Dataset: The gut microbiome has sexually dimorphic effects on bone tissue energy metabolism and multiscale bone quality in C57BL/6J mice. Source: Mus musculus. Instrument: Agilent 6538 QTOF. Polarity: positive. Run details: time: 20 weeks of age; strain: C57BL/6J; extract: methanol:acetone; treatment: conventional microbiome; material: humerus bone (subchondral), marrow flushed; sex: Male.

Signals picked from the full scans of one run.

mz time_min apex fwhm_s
717.353 4.38 8.5e4 10
701.385 4.38 1.8e4 10
670.356 4.38 1.7e4 15
203.929 4.38 1.6e4 26
662.366 4.38 9.1e3 10
258.896 4.41 1.3e4 16
274.870 4.41 1.1e4 15
162.123 4.45 1.6e4 139
106.108 4.45 1.4e4 14
104.360 4.45 9.4e3 8
141.134 4.45 9.2e3 15
250.196 4.48 2.8e5 5
206.170 4.48 2.4e5 7
100.109 4.48 1.7e5 18
192.010 4.48 6.1e4 8
746.444 4.48 3.8e4 11
207.982 4.48 3.5e4 8
162.109 4.48 3.0e4 7
746.938 4.48 3.0e4 8
139.121 4.48 1.8e4 25
738.455 4.48 1.7e4 11
104.257 4.48 1.7e4 8
208.007 4.48 1.7e4 5
104.335 4.48 1.2e4 18
294.221 4.50 1.3e5 5
132.099 4.50 6.8e4 7
192.121 4.50 6.6e4 16
222.164 4.50 4.9e4 7
338.247 4.50 4.6e4 7
176.035 4.50 3.6e4 8
376.201 4.50 3.6e4 7
316.206 4.50 3.5e4 5
188.065 4.50 2.4e4 16
160.127 4.50 2.2e4 7
192.034 4.50 2.0e4 7
176.062 4.50 1.7e4 8
132.123 4.50 1.4e4 7
339.003 4.50 9.3e3 7
735.981 4.50 9.1e3 11
332.198 4.52 1.6e5 8
348.169 4.52 1.5e5 7
310.218 4.52 1.3e5 7
266.193 4.52 1.2e5 7
288.174 4.52 1.2e5 5
304.147 4.52 6.7e4 7
376.221 4.52 4.3e4 10
392.199 4.54 1.1e5 8
354.244 4.54 6.2e4 10
176.159 4.54 5.6e4 7
436.224 4.54 4.4e4 8
732.429 4.54 3.1e4 10
226.037 4.54 1.2e4 11
242.012 4.54 9.4e3 5
185.958 4.57 3.0e4 10
724.441 4.57 2.0e4 11
692.369 4.57 1.1e4 5
761.388 4.59 3.4e4 11
112.895 4.59 1.3e4 11
684.376 4.59 9.8e3 7
384.196 4.63 3.0e4 10
768.458 4.63 2.0e4 8
453.157 4.63 1.1e4 18
132.075 4.66 2.6e5 8
170.028 4.66 4.0e4 8
136.045 4.66 4.0e4 8
154.056 4.66 3.6e4 8
745.408 4.66 2.9e4 10
760.467 4.66 2.8e4 10
114.062 4.66 1.3e4 15
752.480 4.68 1.8e4 8
208.112 4.68 1.2e4 5
754.437 4.70 1.1e4 8
120.078 4.72 2.7e5 8
136.074 4.72 6.6e4 11
103.053 4.72 5.5e4 8
123.042 4.72 3.9e4 8
776.548 4.72 3.8e4 10
774.534 4.72 3.2e4 8
165.050 4.72 2.9e4 10
166.083 4.72 2.1e4 8
119.048 4.72 1.7e4 8
107.045 4.72 1.4e4 8
182.075 4.72 1.4e4 14
798.527 4.72 1.1e4 11
147.041 4.72 1.1e4 7
118.082 4.72 9.3e3 5
748.516 4.75 8.6e4 8
172.130 4.75 3.8e4 8
746.453 4.75 2.4e4 8
770.503 4.75 2.2e4 12
772.512 4.75 2.0e4 20
738.465 4.75 1.9e4 8
778.565 4.75 1.6e4 14
724.516 4.77 8.4e4 11
365.293 4.77 5.7e4 8
752.547 4.77 5.6e4 14
376.187 4.77 5.2e4 12
750.535 4.77 5.1e4 16
387.277 4.77 4.2e4 8
398.270 4.77 3.8e4 11
746.501 4.77 2.8e4 12
174.143 4.77 1.8e4 20
420.247 4.77 1.6e4 19
792.543 4.79 1.8e5 8
793.542 4.79 8.3e4 15
790.527 4.79 7.0e4 11
814.527 4.79 5.2e4 10
788.514 4.79 3.7e4 11
485.351 4.79 2.5e4 10
812.513 4.79 1.9e4 10
836.509 4.79 1.5e4 12
830.495 4.79 1.3e4 18
810.492 4.79 1.2e4 11
128.140 4.79 9.0e3 30
764.510 4.82 1.0e5 10
768.544 4.82 1.0e5 10
766.531 4.82 5.4e4 14
786.494 4.82 3.2e4 16
442.295 4.82 2.5e4 8
229.149 4.84 2.7e4 16
728.547 4.84 2.1e4 12
782.481 4.84 1.8e4 8
762.492 4.84 1.7e4 18
796.572 4.84 1.0e4 11
740.517 4.86 3.9e4 14
726.530 4.86 2.9e4 15
700.519 4.86 2.5e4 10
774.495 4.86 2.0e4 7
754.561 4.86 1.8e4 16
486.317 4.86 1.3e4 5
727.542 4.86 1.1e4 11
784.476 4.86 9.4e3 11
406.214 4.88 5.4e4 10
742.525 4.88 2.5e4 10
789.433 4.88 2.4e4 8
702.536 4.88 2.2e4 11
460.262 4.88 1.6e4 38
805.411 4.88 1.3e4 8
772.019 4.88 9.4e3 10
744.545 4.91 6.1e4 8
716.515 4.91 2.6e4 8
730.566 4.91 1.3e4 12
137.106 4.91 1.3e4 82
738.493 4.91 9.8e3 10
760.477 4.93 2.1e4 10
718.528 4.93 2.0e4 8
768.467 4.93 1.5e4 10
704.547 4.93 1.0e4 7
214.003 4.93 9.4e3 22
164.024 4.95 2.2e4 10
152.115 4.95 1.5e4 80
122.068 4.95 1.3e4 15
179.997 4.95 1.1e4 10
166.128 4.95 9.2e3 74
124.082 4.97 1.5e6 99
138.097 4.97 1.1e5 35
796.503 5.04 1.7e4 10
804.493 5.04 1.3e4 10
112.895 5.07 1.3e4 34
833.464 5.11 2.1e4 10
790.478 5.11 9.3e3 10
436.209 5.11 9.2e3 8
428.227 5.13 3.9e4 10
782.491 5.13 1.3e4 10
160.031 5.18 2.2e4 12
116.069 5.20 3.7e4 12
139.104 5.20 9.9e3 25
858.514 5.22 9.9e3 20
818.522 5.25 1.4e4 8
836.529 5.27 3.5e4 19
812.533 5.27 1.8e4 22
343.287 5.27 1.1e4 11
804.503 5.32 1.2e4 8
450.237 5.38 3.4e4 10
788.534 5.38 1.3e4 22
877.485 5.38 1.2e4 8
458.228 5.38 9.2e3 7
158.114 5.41 2.9e4 15
840.537 5.43 9.8e3 5
144.099 5.45 4.8e4 15
133.928 5.45 1.9e4 42
191.038 5.47 2.2e4 22
135.923 5.47 1.3e4 44
466.326 5.54 1.7e4 8
140.066 5.56 3.6e4 14
156.039 5.56 1.7e4 15
464.308 5.56 1.5e4 10
118.082 5.59 4.4e5 15
438.289 5.61 4.8e4 8
472.247 5.61 4.0e4 7
460.270 5.61 1.1e4 8
385.267 5.61 1.0e4 11
526.282 5.63 1.2e5 11
502.284 5.63 4.7e4 11
548.264 5.63 2.3e4 8
524.265 5.63 1.1e4 11
528.302 5.66 1.8e4 11
570.247 5.68 9.1e3 12
478.282 5.70 1.9e4 14
504.297 5.70 1.8e4 11
482.314 5.72 6.9e4 10
480.300 5.72 3.0e4 10
478.290 5.72 1.9e4 10
454.283 5.75 3.6e4 8
476.269 5.75 9.6e3 10
909.534 5.79 3.4e4 15
627.526 5.81 3.2e4 15
887.554 5.81 1.2e4 16
931.515 5.81 9.7e3 15
494.264 5.84 3.6e4 8
878.557 5.88 3.7e4 7
449.146 5.88 1.1e4 11
124.148 5.91 2.9e4 23
395.097 5.91 9.6e3 11
882.584 5.91 9.5e3 5
473.140 5.93 9.5e4 16
138.097 5.93 7.8e4 61
124.152 5.93 3.0e4 41
495.123 5.93 2.7e4 14
451.160 5.95 1.1e5 16
790.566 5.95 5.8e4 12
854.560 5.95 4.2e4 8
834.589 5.97 5.3e5 7
832.571 5.97 2.4e5 7
856.574 5.97 7.5e4 8
852.538 5.97 3.4e4 7
452.158 5.97 2.3e4 16
506.353 5.97 1.7e4 18
830.555 6.00 2.8e5 8
818.591 6.00 3.7e4 11
820.602 6.00 3.5e4 8
766.569 6.00 1.9e4 5
385.165 6.00 1.4e4 7
848.540 6.00 1.1e4 5
806.556 6.02 2.1e6 8
810.591 6.02 3.7e5 8
828.542 6.02 3.3e5 8
794.591 6.02 1.3e5 10
844.516 6.02 2.8e4 8
886.502 6.02 1.5e4 7
431.746 6.02 1.4e4 7
782.559 6.04 9.2e5 8
804.542 6.04 2.0e5 8
792.582 6.04 9.1e4 8
796.611 6.04 6.9e4 8
816.573 6.04 2.3e4 8
802.531 6.04 1.5e4 5
814.556 6.04 1.4e4 10
768.583 6.06 2.2e5 8
778.526 6.06 2.7e4 10
786.592 6.09 4.9e5 7
784.574 6.09 4.3e5 8
516.277 6.09 3.6e4 7
770.599 6.11 1.3e5 5
772.609 6.11 8.9e4 7
337.161 6.11 1.6e4 8
504.336 6.11 1.5e4 8
758.560 6.13 1.2e6 8
760.572 6.13 9.2e5 8
780.546 6.13 2.2e5 8
407.744 6.13 1.5e4 7
840.510 6.13 1.2e4 5
788.534 6.13 1.1e4 7
744.582 6.16 2.9e5 8
746.596 6.16 2.6e5 7
732.542 6.16 2.3e5 7
756.540 6.16 1.3e5 8
478.320 6.16 6.3e4 16
766.560 6.16 5.5e4 8
754.523 6.16 4.9e4 8
730.529 6.16 4.4e4 7
734.557 6.18 5.0e5 7
718.565 6.18 5.6e4 8
812.543 6.18 1.6e4 7
814.546 6.18 9.0e3 7
720.580 6.20 1.7e5 5
742.562 6.20 3.3e4 8
728.509 6.20 1.4e4 5
706.534 6.22 6.1e4 11
692.552 6.22 1.6e4 5
174.143 6.25 1.1e4 10
538.293 6.29 3.8e4 5
427.292 6.34 1.8e4 8
853.574 6.34 1.7e4 7
135.923 6.34 1.1e4 60
100.953 6.38 4.6e4 150
124.963 6.40 2.5e4 132
111.940 6.40 9.4e3 27
133.928 6.43 1.8e4 65
126.961 6.45 1.2e4 112
102.951 6.50 9.2e3 108
560.300 6.52 2.8e4 8
435.302 6.56 2.4e4 8
398.332 6.56 1.8e4 8
436.304 6.56 1.0e4 10
813.673 6.59 1.5e5 7
811.661 6.59 1.1e5 8
835.654 6.59 3.4e4 8
833.645 6.59 2.4e4 8
434.801 6.59 1.6e4 8
433.294 6.59 1.6e4 7
801.674 6.59 9.3e3 7
399.339 6.59 9.2e3 8
787.655 6.61 3.9e4 8
809.641 6.61 1.4e4 8
785.646 6.61 9.1e3 7
731.601 6.68 4.2e4 5
753.577 6.68 1.4e4 5
703.569 6.70 2.9e5 7
725.546 6.70 7.3e4 7
343.281 6.70 3.1e4 7
184.070 6.70 3.0e4 14
370.241 6.70 2.1e4 8
380.246 6.70 1.8e4 5
371.239 6.70 9.5e3 7
138.097 6.72 4.0e4 11
582.319 6.72 2.3e4 10
264.262 6.72 1.5e4 10
701.551 6.72 9.0e3 7
379.243 6.75 1.5e4 8
221.030 6.75 9.0e3 8
131.927 6.79 2.9e4 101
276.094 6.79 2.3e4 10
200.079 6.79 8.9e3 10
480.338 6.88 1.3e4 7
118.907 6.88 1.2e4 91
568.330 6.93 3.3e5 8
590.311 6.93 9.3e4 8
570.346 6.93 4.2e4 10
604.326 6.93 1.7e4 8
311.628 6.93 9.0e3 5
303.643 6.95 1.8e4 7
566.317 6.95 1.7e4 8
240.095 6.95 1.3e4 14
524.361 6.97 2.5e5 7
546.344 6.97 8.7e4 7
544.330 6.97 8.1e4 7
281.658 6.97 2.1e4 8
522.348 7.00 1.0e5 7
312.021 7.00 3.0e4 12
280.649 7.00 1.0e4 7
520.331 7.02 9.8e4 8
312.027 7.02 3.7e4 15
542.311 7.02 2.6e4 12
314.027 7.02 1.5e4 10
111.510 7.02 1.0e4 7
496.331 7.04 7.0e5 7
518.318 7.04 1.8e5 7
104.104 7.04 1.6e5 14
267.642 7.04 7.1e4 7
148.529 7.04 1.6e4 8
534.291 7.04 1.5e4 5
580.281 7.04 1.1e4 8
596.257 7.04 1.1e4 5
239.234 7.04 9.3e3 7
494.319 7.06 2.0e4 8
111.940 7.09 9.9e3 19
508.366 7.11 3.7e4 7
510.383 7.11 1.7e4 7
468.303 7.11 9.9e3 7
530.351 7.11 9.2e3 5
626.342 7.13 1.2e4 7
482.353 7.18 9.0e4 5
504.336 7.18 1.9e4 5
220.100 7.18 1.3e4 23
138.097 7.43 3.2e4 35
214.915 7.49 1.5e4 86
188.914 7.70 2.1e4 102
110.067 7.77 1.9e4 68
230.884 7.77 1.2e4 124
101.948 7.79 6.8e4 800
120.933 8.02 9.0e3 30
238.997 8.04 1.1e4 30
138.097 8.13 2.7e4 42
122.961 8.33 8.3e4 272
113.961 8.36 1.2e4 218
112.954 8.49 1.0e4 187
109.940 8.61 8.9e4 266
138.101 8.70 2.2e4 15
138.097 9.11 2.4e4 46
104.104 9.27 2.2e4 10
124.086 10.04 2.3e5 63
124.082 10.42 2.2e5 10
124.082 10.97 1.8e5 15
124.086 11.51 1.7e5 14
124.086 11.81 1.5e5 53
138.097 11.99 1.3e4 41
138.097 12.60 1.1e4 99
124.082 13.15 1.2e5 48
124.086 13.72 1.0e5 14
124.082 14.35 1.0e5 163
124.086 17.73 3.3e4 7
113.006 17.73 1.1e4 298
106.001 17.80 6.8e4 439
194.932 18.14 9.8e3 300
140.956 18.57 1.0e4 253
131.999 18.60 2.1e4 289
104.005 18.71 3.1e4 287
109.940 18.91 1.1e5 218
112.954 18.96 1.4e4 217
